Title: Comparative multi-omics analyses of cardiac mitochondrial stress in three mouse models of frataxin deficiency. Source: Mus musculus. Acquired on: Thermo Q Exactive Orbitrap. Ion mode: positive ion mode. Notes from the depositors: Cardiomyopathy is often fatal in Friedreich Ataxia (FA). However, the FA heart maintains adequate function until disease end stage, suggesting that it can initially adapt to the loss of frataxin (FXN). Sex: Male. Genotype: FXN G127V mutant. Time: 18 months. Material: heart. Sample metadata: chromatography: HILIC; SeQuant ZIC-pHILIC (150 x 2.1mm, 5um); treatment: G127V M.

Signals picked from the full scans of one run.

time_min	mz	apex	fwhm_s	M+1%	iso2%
3.41	86.024	2.7e4	161	-	-
3.44	123.052	2.2e5	13	-	-
3.44	316.212	4.5e4	46	-	-
3.44	281.971	4.5e4	105	-	-
3.46	156.113	2.4e4	66	-	-
3.48	124.052	1.8e5	22	-	-
3.48	164.082	1.6e5	22	-	-
3.48	220.064	4.9e4	32	-	-
3.48	146.060	4.4e4	40	-	-
3.48	79.041	3.0e4	24	-	-
3.48	182.009	2.3e4	69	-	-
3.50	172.040	9.1e4	25	-	-
3.50	198.011	7.3e4	117	-	-
3.50	136.039	2.7e4	167	-	-
3.52	123.060	1.6e5	24	-	-
3.52	119.060	8.8e4	24	-	-
3.52	220.170	2.8e4	37	-	-
3.52	263.055	2.5e4	20	-	-
3.55	123.051	1.4e5	21	-	-
3.55	196.993	5.3e4	98	-	-
3.55	102.034	2.7e4	16	-	-
3.55	323.038	2.7e4	24	-	-
3.57	142.061	2.8e4	175	-	-
3.63	222.097	4.4e4	21	-	-
3.63	175.048	3.4e4	20	-	-
3.63	150.078	3.0e4	177	-	-
3.63	223.129	2.3e4	21	-	-
3.66	153.066	2.6e5	26	-	-
3.66	150.058	1.7e5	24	15	-
3.66	202.180	5.9e4	29	-	-
3.66	319.055	2.6e4	97	-	-
3.68	122.060	2.8e4	188	-	-
3.72	402.233	3.2e4	41	-	-
3.72	195.117	2.5e4	17	-	-
3.75	96.044	2.6e5	23	6	-
3.75	154.098	1.1e5	27	-	-
3.75	192.175	8.2e4	20	-	-
3.75	154.086	5.1e4	28	-	-
3.75	433.005	3.0e4	13	-	-
3.75	133.076	2.8e4	126	-	-
3.75	515.008	2.4e4	8	-	-
3.77	150.091	1.1e5	27	-	-
3.77	208.118	3.4e4	25	-	-
3.79	167.093	7.8e4	24	-	-
3.86	148.097	8.7e4	27	-	-
3.88	220.133	6.9e4	36	-	-
3.90	126.128	6.7e4	24	-	-
3.95	222.116	3.8e4	25	-	-
3.95	231.095	3.3e4	23	-	-
3.95	250.903	2.8e4	84	-	-
3.97	165.926	5.5e4	162	-	-
3.97	251.097	2.8e4	23	-	-
3.99	120.966	2.5e4	81	-	-
4.01	104.992	2.9e5	137	-	-
4.01	186.995	1.8e5	32	-	-
4.01	268.998	1.8e5	32	8	-
4.01	146.118	1.7e5	27	-	-
4.01	146.019	1.3e5	135	-	-
4.01	136.048	1.1e5	45	-	-
4.01	178.159	6.5e4	23	-	-
4.01	393.298	5.5e4	130	30	-
4.01	351.002	5.1e4	47	-	-
4.01	152.022	4.7e4	27	-	-
4.01	74.071	4.1e4	29	-	-
4.01	114.070	4.0e4	84	-	-
4.01	108.081	2.6e4	194	-	-
4.03	250.093	2.5e5	24	-	-
4.03	271.166	2.5e4	166	-	-
4.06	193.109	2.3e4	28	-	-
4.08	164.092	2.5e5	23	6	-
4.10	223.884	2.5e4	114	-	-
4.15	222.185	1.2e5	37	15	-
4.15	148.993	1.1e5	173	-	-
4.15	192.945	5.9e4	150	-	-
4.17	122.547	5.2e4	15	-	-
4.17	266.211	3.8e4	44	-	-
4.17	102.034	2.9e4	19	-	-
4.17	202.969	2.9e4	63	-	-
4.24	114.062	3.5e4	44	-	-
4.28	188.092	3.5e4	45	-	-
4.30	188.143	4.7e4	31	-	-
4.30	206.102	2.2e4	43	-	-
4.41	254.118	4.6e4	28	-	-
4.41	303.200	3.6e4	39	-	-
4.41	266.007	2.3e4	36	-	-
4.46	174.149	6.1e4	35	-	-
4.48	302.196	2.2e5	43	-	-
4.48	168.066	8.4e4	23	-	-
4.48	258.170	7.6e4	48	-	-
4.48	208.170	6.0e4	27	-	-
4.48	230.154	3.0e4	28	-	-
4.50	164.144	1.6e5	29	13	-
4.50	358.207	4.9e4	36	-	-
4.50	208.118	4.9e4	23	-	-
4.50	161.092	4.6e4	24	-	-
4.50	268.152	3.0e4	31	-	-
4.50	231.143	2.8e4	168	-	-
4.53	252.109	1.3e5	23	-	-
4.53	152.949	2.8e4	15	-	-
4.53	214.943	2.7e4	114	-	-
